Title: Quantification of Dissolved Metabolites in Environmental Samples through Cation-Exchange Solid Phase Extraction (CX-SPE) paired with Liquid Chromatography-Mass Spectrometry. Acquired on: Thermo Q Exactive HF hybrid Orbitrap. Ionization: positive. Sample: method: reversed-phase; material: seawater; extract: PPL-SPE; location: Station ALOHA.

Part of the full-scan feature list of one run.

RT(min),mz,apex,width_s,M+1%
4.33,103.956,1.3e5,4,-
4.33,178.123,1.0e5,6,-
4.33,465.231,6.6e4,4,-
4.34,610.365,2.6e5,6,-
4.34,564.323,2.9e5,3,24
4.35,110.522,2.4e5,3,-
4.35,592.354,6.6e4,5,-
4.36,624.381,4.7e5,2,31
4.36,651.392,1.6e5,5,31
4.36,611.368,7.8e4,6,-
4.36,607.354,6.3e4,2,-
4.36,326.199,6.7e4,2,-
4.36,629.336,6.4e4,4,-
4.36,471.197,6.1e4,5,-
4.37,466.242,3.2e5,4,21
4.38,157.122,1.2e5,4,-
4.38,139.112,1.2e5,4,-
4.38,207.088,1.9e5,4,-
4.39,382.209,3.5e5,2,34
4.39,206.082,1.6e5,4,-
4.39,547.344,1.2e5,3,-
4.39,373.696,9.5e4,2,-
4.39,384.687,7.6e4,2,-
4.39,530.318,6.0e4,3,-
4.39,110.522,1.8e5,4,-
4.39,746.384,9.9e4,2,-
4.41,371.266,2.7e5,3,21
4.41,393.247,6.3e4,2,-
4.42,436.231,1.5e5,3,-
4.42,215.175,1.3e5,3,-
4.43,178.159,1.2e5,7,-
4.44,318.239,2.1e5,3,-
4.44,255.170,1.6e5,3,-
4.44,295.163,1.4e5,3,-
4.44,544.333,7.4e4,3,-
4.47,202.144,3.7e5,4,10
4.47,280.176,1.0e5,3,-
4.47,230.175,3.9e5,4,15
4.47,185.117,3.0e5,4,15
4.47,207.099,1.1e5,3,-
4.47,177.127,8.7e4,4,-
4.47,291.134,7.9e4,4,-
4.47,285.131,7.5e4,3,-
4.48,149.096,1.8e5,4,-
4.48,545.328,1.1e5,3,-
4.48,263.149,8.4e4,3,-
4.48,308.207,6.1e4,3,-
4.48,301.191,4.6e5,3,21
4.49,105.034,1.6e5,4,-
4.49,540.279,7.3e4,4,-
4.49,251.175,9.8e4,4,-
4.49,125.096,9.4e4,7,-
4.49,580.354,9.3e4,4,-
4.50,110.522,2.1e5,5,-
4.50,102.533,1.9e5,28,-
4.50,356.228,1.2e5,4,35
4.51,409.150,7.5e4,72,-
4.51,426.176,7.1e4,57,-
4.51,541.263,3.6e5,4,24
4.51,367.139,8.7e4,88,-
4.51,396.166,7.5e4,16,-
4.51,299.641,7.1e4,2,-
4.51,425.144,6.6e4,74,-
4.52,582.310,1.4e5,3,-
4.52,605.386,9.4e4,2,-
4.52,397.150,8.5e4,97,-
4.52,197.067,7.7e4,3,-
4.52,650.167,6.7e4,2,-
4.52,587.259,6.6e4,3,-
4.52,430.208,6.5e4,44,-
4.52,369.155,8.7e4,90,-
4.52,384.202,6.6e4,84,-
4.53,384.166,6.8e4,55,-
4.53,381.138,6.5e4,3,-
4.53,213.112,1.1e5,4,-
4.54,258.170,1.5e5,4,-
4.54,230.139,8.5e4,4,-
4.54,446.296,4.1e5,4,21
4.54,177.091,6.1e4,5,-
4.55,249.160,7.4e4,3,-
4.55,195.100,6.0e4,5,-
4.56,394.161,1.8e5,3,-
4.56,439.219,7.4e4,3,-
4.56,109.102,2.3e5,4,-
4.56,419.204,1.5e5,3,-
4.56,464.263,1.4e5,3,-
4.56,155.107,1.3e5,5,-
4.57,188.563,4.1e5,9,-
4.57,441.187,1.8e5,3,-
4.57,311.157,9.3e4,2,-
4.57,278.120,8.4e4,3,-
4.57,651.392,6.9e4,2,-
4.57,222.531,6.2e4,3,-
4.58,308.149,3.9e5,3,31
4.58,622.401,3.5e5,3,31
4.58,517.286,3.1e5,2,22
4.58,539.268,2.6e5,3,24
4.58,562.344,2.3e5,2,23
4.58,615.299,8.4e4,2,-
4.58,451.252,7.4e4,5,-
4.58,444.187,6.2e4,97,-
4.58,337.128,6.1e4,100,-
4.59,356.171,6.5e4,82,-
4.60,182.190,1.2e5,4,-
4.60,131.049,6.4e4,5,-
4.60,460.276,2.1e5,3,22
4.60,404.724,6.3e4,2,-
4.61,339.699,8.8e4,4,-
4.62,404.222,1.4e5,3,-
4.62,695.418,1.0e5,3,-
4.62,188.563,4.0e5,2,-
4.62,668.407,2.2e5,3,26
4.62,348.212,1.4e5,5,55
4.62,296.171,8.1e4,3,-
4.63,385.318,2.3e5,3,25
4.63,362.242,9.6e4,4,-
4.63,413.238,7.4e4,3,-
4.63,225.148,6.8e4,4,-
4.63,356.726,6.1e4,2,-
4.63,435.220,1.7e5,3,-
4.63,654.391,1.2e5,6,33
4.63,458.296,7.4e4,3,-
4.64,608.349,1.8e5,3,29
4.65,450.211,1.5e5,3,-
4.66,548.292,8.3e4,3,-
4.67,512.265,1.1e5,3,-
4.67,591.370,7.1e4,2,-
4.67,510.268,3.4e5,3,-
4.69,504.302,2.8e5,3,23
4.69,230.212,7.5e4,4,-
4.69,439.160,6.3e4,93,-
4.70,179.107,1.1e5,5,-
4.70,444.245,8.6e4,2,-
4.71,428.192,7.3e4,91,-
4.71,189.102,7.0e4,4,-
4.71,323.149,6.2e4,107,-
4.72,242.175,3.2e5,3,15
4.72,293.150,6.4e4,3,-
4.73,393.155,8.5e4,87,-
4.74,332.255,1.8e5,3,-
4.74,173.117,1.2e5,3,-
4.74,309.179,9.8e4,3,-
4.74,195.099,7.0e4,3,-
4.75,340.197,1.5e5,3,-
4.75,147.062,6.6e4,2,-
4.75,538.299,6.2e4,3,-
4.75,510.268,4.5e5,4,21
4.75,109.102,2.4e5,4,-
4.75,515.223,9.9e4,3,-
4.75,313.183,9.0e4,4,-
4.75,269.186,7.3e4,3,-
4.75,345.152,6.8e4,3,-
4.76,155.107,1.6e5,6,-
4.76,204.196,1.5e5,4,-
4.77,167.549,2.6e5,141,-
4.77,302.681,8.1e4,2,-
4.77,339.144,7.6e4,83,-
4.77,321.654,7.5e4,2,-
4.77,604.354,3.4e5,2,26
4.77,626.336,8.7e4,2,-
4.77,297.133,8.2e4,8,-
4.77,399.165,7.1e4,32,-
4.77,427.160,6.3e4,55,-
4.78,274.090,1.4e5,10,-
4.78,589.354,9.4e4,2,-
4.78,165.074,9.7e4,3,-
4.78,386.181,7.4e4,37,-
4.78,398.181,7.4e4,93,-
4.78,400.197,7.3e4,79,-
4.78,425.181,6.4e4,60,-
4.78,442.171,6.1e4,76,-
4.79,585.289,3.9e5,4,25
4.79,296.152,1.3e5,3,-
4.79,197.067,1.1e5,3,-
4.79,744.453,9.7e4,3,-
4.79,414.176,9.6e4,78,-
4.79,165.070,8.9e4,4,-
4.79,368.171,7.2e4,75,-
4.79,213.278,6.2e4,7,-
4.79,213.112,6.2e4,5,-
4.80,199.125,2.3e5,3,-
4.80,222.527,1.2e5,4,-
4.80,351.144,9.1e4,60,-
4.80,193.079,7.9e4,3,-
4.80,274.170,7.0e4,1,-
4.80,186.019,6.2e4,258,-
4.80,379.139,6.8e4,96,-
4.80,119.090,6.2e4,262,-
4.81,482.254,7.8e4,2,-
4.81,174.995,7.5e4,90,-
4.81,349.165,6.6e4,83,-
4.81,161.060,6.4e4,4,-
4.81,480.257,2.6e5,3,-
4.81,584.305,9.9e4,3,-
4.81,163.075,6.6e4,16,-
4.81,294.134,6.0e4,4,-
4.82,319.702,3.7e5,2,22
4.82,311.188,3.3e5,2,30
4.82,621.369,2.9e5,2,32
4.82,643.352,2.8e5,3,24
4.82,330.162,2.1e5,3,42
4.82,201.112,1.8e5,3,-
4.82,330.693,1.7e5,3,33
4.82,363.264,1.3e5,3,-
4.82,322.179,1.2e5,2,-
4.82,381.155,1.1e5,100,-
4.82,137.096,6.8e4,5,-
4.82,328.215,2.8e5,2,40
4.82,246.170,1.2e5,3,-
4.82,666.428,1.2e5,2,42
4.82,309.133,6.6e4,41,-
4.82,361.712,6.6e4,2,-
4.83,333.170,1.1e5,4,-
4.83,153.127,9.3e4,4,-
4.83,370.226,1.1e5,4,-
4.83,365.233,8.5e4,3,-
4.83,370.186,7.4e4,95,-
4.83,276.913,6.7e4,31,-
4.83,426.213,6.1e4,121,-
4.84,356.720,7.4e4,2,-
4.84,222.527,6.8e4,13,-
4.85,150.091,6.7e4,8,-
4.86,490.323,2.2e5,4,25
4.86,583.294,1.4e5,2,-
4.86,214.122,9.4e4,4,-
4.86,353.160,8.6e4,104,-
4.87,561.312,1.8e5,2,-
4.87,606.370,9.9e4,2,-
4.87,300.133,8.3e4,3,-
4.87,548.327,6.5e4,1,-
4.88,183.112,1.5e5,2,-
4.88,182.118,1.0e5,3,-
4.89,216.096,2.0e5,42,-
4.89,266.061,9.5e4,4,-
4.89,652.376,8.0e4,2,-
4.90,340.260,3.0e5,3,26
4.90,136.103,2.7e5,4,-
4.90,153.051,6.6e4,3,-
4.90,99.513,6.5e4,9,-
4.90,237.083,3.1e5,4,21
4.90,301.102,2.2e5,4,-
4.90,163.579,1.3e5,3,-
4.90,385.317,1.1e5,3,-
4.90,230.118,1.1e5,4,-
4.90,130.541,1.1e5,3,-
4.90,220.589,1.1e5,3,-
4.90,342.129,1.0e5,4,-
4.90,390.033,8.4e4,4,-
4.90,317.075,8.4e4,4,-
4.90,441.176,8.3e4,5,-
4.90,143.066,7.9e4,4,-
4.90,483.097,7.7e4,3,-
4.90,152.071,7.2e4,4,-
4.91,148.552,1.5e5,3,-
4.91,283.065,6.2e4,4,-
4.91,122.089,3.3e5,4,-
4.91,139.547,2.9e5,3,-
4.91,172.070,2.3e5,4,-
4.91,399.144,9.4e4,3,-
4.92,151.556,3.3e5,3,24
4.92,440.171,1.3e5,3,-
4.92,200.076,1.0e5,3,-
4.92,137.112,9.0e4,4,-
4.92,292.092,7.9e4,3,-
4.92,160.562,6.7e4,4,-
4.92,296.052,1.5e5,4,-
4.92,123.097,8.4e4,4,-
4.93,150.552,1.9e5,4,-
4.93,132.078,1.1e5,4,-
4.93,257.596,6.6e4,4,-
4.93,149.096,6.1e4,12,-
4.93,179.090,6.1e4,3,-
4.93,417.307,2.2e5,3,23
4.93,394.231,1.4e5,3,-
4.94,504.302,1.0e5,3,-
4.94,150.085,8.4e4,7,-
4.94,463.231,2.0e5,3,22
4.94,508.289,1.9e5,3,24
4.94,419.181,8.8e4,2,-
4.96,485.213,3.8e5,3,21
4.96,434.192,6.7e4,3,-
4.96,363.144,6.4e4,111,-
4.98,665.407,1.4e5,2,33
4.98,457.265,7.5e4,3,-
4.98,548.328,2.2e5,4,25
4.98,333.207,1.7e5,2,38
4.98,324.694,9.0e4,2,-
4.98,178.159,6.1e4,6,-
4.99,479.247,1.8e5,3,-
4.99,553.284,6.8e4,4,-
5.00,188.563,4.1e5,3,-
5.00,381.100,8.5e4,3,-
5.00,379.102,6.8e4,3,-
5.02,182.118,7.6e4,3,-
5.02,296.183,4.7e5,3,27
5.02,350.228,4.4e5,3,34
5.02,313.210,4.1e5,3,33
5.02,315.156,3.3e5,2,24
5.02,341.715,3.2e5,2,31
5.02,682.422,3.2e5,2,32
5.02,307.174,1.9e5,3,30
5.02,333.201,1.8e5,2,33
5.02,365.160,8.7e4,104,-
5.02,138.091,6.2e4,11,-
5.03,304.696,4.8e5,2,29
5.03,636.417,3.6e5,3,37
5.03,315.687,2.8e5,3,28
5.03,318.165,2.1e5,3,-
5.03,629.315,1.2e5,4,-
5.03,352.706,1.2e5,2,-
5.03,352.175,9.6e4,4,-
5.03,222.527,6.8e4,17,-
5.04,469.339,6.5e4,2,-
5.04,283.154,6.4e4,6,-
5.04,198.149,1.6e5,3,-
5.04,461.086,1.4e5,4,-
5.04,494.237,1.1e5,3,-
5.04,318.667,6.2e4,3,-
5.05,554.294,4.5e5,3,26
5.05,537.268,6.3e4,3,-
5.06,326.254,2.9e5,6,-
5.06,396.202,6.2e4,123,-
5.06,354.285,1.6e5,6,-
5.06,247.144,9.5e4,3,-
5.06,559.250,6.4e4,4,-
5.07,188.563,4.2e5,4,-
5.07,164.067,3.7e5,56,-
5.07,261.160,7.2e4,3,-
5.08,297.160,8.2e4,3,-
5.08,411.165,7.9e4,90,-
5.08,223.133,6.0e4,21,-
5.08,412.197,6.5e4,116,-
5.10,622.365,4.0e5,3,27
5.11,188.564,4.0e5,3,-
5.11,245.139,1.9e5,3,-
5.11,227.128,1.0e5,3,-
5.12,526.281,7.4e4,2,-
5.12,524.284,2.6e5,2,-
5.12,189.112,2.6e5,3,-
5.12,268.086,2.3e5,3,-
5.12,221.060,2.1e5,3,-
5.12,171.102,1.9e5,3,-
5.12,125.096,1.0e5,4,-
5.13,155.060,3.7e5,3,13
5.13,246.170,3.1e5,3,13
5.13,419.182,2.3e5,2,21
5.13,175.573,2.2e5,3,-
5.13,309.112,1.7e5,3,-
5.13,534.349,1.2e5,3,-
5.13,244.133,6.8e4,36,-
5.13,201.112,2.9e5,4,12
5.13,137.060,2.4e5,4,-
5.13,109.065,1.2e5,4,-
5.13,183.102,1.0e5,4,-
5.13,211.094,6.4e4,3,-
5.14,218.139,3.4e5,3,11
5.15,223.094,8.4e4,3,-
5.15,155.070,6.2e4,5,-
5.16,144.138,1.7e5,6,-
5.16,355.220,6.9e4,2,-
5.18,181.122,2.0e5,7,-
5.18,199.133,1.0e5,3,-
5.18,235.144,6.4e4,3,-
5.18,244.191,1.4e5,3,-
5.18,218.211,6.7e4,4,-
5.19,372.241,9.4e4,2,-
5.19,288.160,7.6e4,39,-
5.20,258.207,7.0e4,3,-
5.21,592.355,9.5e4,4,-
5.21,384.223,8.6e4,3,-
5.21,363.728,6.7e4,2,-
5.21,210.205,1.5e5,20,-
5.22,188.564,4.2e5,6,-
5.22,337.700,1.2e5,3,40
5.22,680.444,6.5e4,2,-
5.22,326.710,4.8e5,3,25
5.22,318.196,2.6e5,3,34
5.22,657.368,1.6e5,3,29
5.22,635.386,6.7e4,3,-
5.23,147.044,6.1e4,7,-
5.24,161.096,8.5e4,5,-
5.24,529.239,3.2e5,3,22
5.24,507.257,2.3e5,2,22
5.24,501.291,7.0e4,3,-
5.25,188.563,4.5e5,2,-
5.25,552.315,1.7e5,3,26
5.25,441.096,7.3e4,3,-
5.26,523.273,1.5e5,4,-
5.26,179.107,6.9e4,7,-
5.27,235.144,6.2e4,3,-
5.29,598.321,2.6e5,6,34
5.29,184.133,1.2e5,3,-
5.29,202.144,8.4e4,3,-
5.29,337.165,7.2e4,24,-
5.29,242.018,6.4e4,3,-
5.30,244.016,7.7e4,3,-
5.30,316.155,6.5e4,31,-
5.32,176.573,9.4e4,3,-
5.32,156.060,3.2e5,3,14
5.32,149.079,1.2e5,3,-
